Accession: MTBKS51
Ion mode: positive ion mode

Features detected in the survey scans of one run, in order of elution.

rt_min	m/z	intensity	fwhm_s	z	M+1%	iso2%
14.93	545.466	4.5e1	6	-	-	-
14.93	446.357	4.4e1	8	-	-	-
14.93	561.496	4.3e1	2	-	-	-
14.94	530.455	9.2e1	20	-	-	-
14.94	483.455	8.0e1	4	-	-	-
14.94	441.417	4.1e1	7	-	-	-
14.94	158.967	3.8e1	5	-	-	-
14.94	716.547	3.6e1	6	-	-	-
14.95	490.429	1.2e2	20	-	-	-
14.95	526.424	1.1e2	2	-	-	-
14.95	223.990	1.0e2	5	-	-	-
14.95	592.559	9.0e1	12	1	58	-
14.95	512.403	7.7e1	9	-	-	-
14.95	591.559	4.8e1	5	-	-	-
14.95	443.334	4.6e1	13	-	-	-
14.95	543.446	4.5e1	6	-	-	-
14.95	411.361	4.4e1	4	-	-	-
14.95	149.025	3.9e1	7	-	-	-
14.95	368.310	3.6e1	4	-	-	-
14.95	256.913	3.5e1	12	-	-	-
14.95	656.588	3.5e1	4	-	-	-
14.96	538.520	1.0e2	9	-	-	-
14.96	630.566	6.3e1	5	-	-	-
14.96	396.337	6.0e1	19	-	-	-
14.96	465.414	6.0e1	3	-	-	-
14.96	577.530	5.1e1	8	-	-	-
14.96	513.415	4.8e1	3	-	-	-
14.96	587.516	4.2e1	5	-	-	-
14.96	286.901	3.5e1	3	-	-	-
14.97	534.487	1.3e2	5	1	47	-
14.97	614.484	1.2e2	7	-	-	-
14.97	498.397	7.3e1	4	-	-	-
14.97	531.455	6.1e1	7	-	-	-
14.97	514.432	5.2e1	7	-	-	-
14.97	617.567	4.9e1	8	-	-	-
14.98	529.424	6.7e1	7	-	-	-
14.98	409.353	3.9e1	21	-	-	-
14.98	449.377	3.6e1	3	-	-	-
14.98	768.546	3.5e1	6	-	-	-
14.98	542.435	9.2e1	10	-	-	-
14.98	588.537	7.4e1	8	-	-	-
14.98	622.611	6.4e1	7	-	-	-
14.98	448.377	5.9e1	4	-	-	-
14.98	439.395	4.2e1	4	-	-	-
14.98	595.579	3.9e1	4	-	-	-
14.99	141.981	1.5e2	10	-	-	-
14.99	526.421	1.2e2	7	-	-	-
14.99	440.347	1.1e2	4	-	-	-
14.99	530.462	9.8e1	4	-	-	-
14.99	584.480	7.0e1	12	-	-	-
14.99	575.518	5.4e1	5	-	-	-
14.99	605.569	4.9e1	10	-	-	-
14.99	457.445	4.2e1	9	-	-	-
14.99	672.515	4.1e1	6	-	-	-
14.99	174.960	3.8e1	6	-	-	-
15.00	424.369	9.7e1	18	-	-	-
15.00	469.447	9.4e1	9	-	-	-
15.00	622.258	9.1e1	2	1	40	-
15.00	455.419	7.3e1	5	-	-	-
15.00	579.550	6.1e1	10	-	-	-
15.00	634.609	5.9e1	7	-	-	-
15.00	703.513	4.8e1	6	1	64	-
15.00	425.375	4.6e1	6	-	-	-
15.00	607.585	4.3e1	6	-	-	-
15.00	515.425	4.2e1	7	-	-	-
15.00	419.321	3.7e1	7	-	-	-
15.01	452.411	1.4e2	6	1	49	-
15.01	223.988	1.1e2	58	-	-	-
15.01	495.460	1.0e2	17	-	-	-
15.01	488.406	7.3e1	5	-	-	-
15.01	650.646	4.8e1	5	-	-	-
15.02	548.502	1.2e2	17	-	-	-
15.02	462.397	8.2e1	4	-	-	-
15.02	483.464	7.8e1	6	-	-	-
15.02	540.529	6.5e1	4	-	-	-
15.03	516.437	1.0e2	4	-	-	-
15.03	483.457	8.4e1	4	-	-	-
15.03	366.320	5.9e1	5	-	-	-
15.03	503.429	5.8e1	22	-	-	-
15.03	100.013	5.7e1	8	-	-	-
15.03	553.534	5.5e1	16	-	-	-
15.03	434.366	4.5e1	13	-	-	-
15.03	568.469	4.4e1	7	-	-	-
15.03	433.345	3.7e1	18	-	-	-
15.03	412.384	3.7e1	5	-	-	-
15.04	490.426	1.2e2	4	-	-	-
15.04	544.472	9.6e1	7	-	-	-
15.04	702.517	8.1e1	27	-	-	-
15.04	540.442	7.9e1	9	1	44	-
15.04	455.430	5.9e1	4	-	-	-
15.04	603.543	4.2e1	6	-	-	-
15.04	435.362	4.1e1	7	-	-	-
15.04	664.645	4.0e1	10	-	-	-
15.04	530.455	1.1e2	4	-	-	-
15.04	620.250	1.1e2	10	-	-	-
15.04	456.442	9.0e1	6	-	-	-
15.04	465.406	7.2e1	8	-	-	-
15.04	561.506	5.9e1	5	-	-	-
15.04	474.393	5.5e1	8	-	-	-
15.04	746.549	5.0e1	7	-	-	-
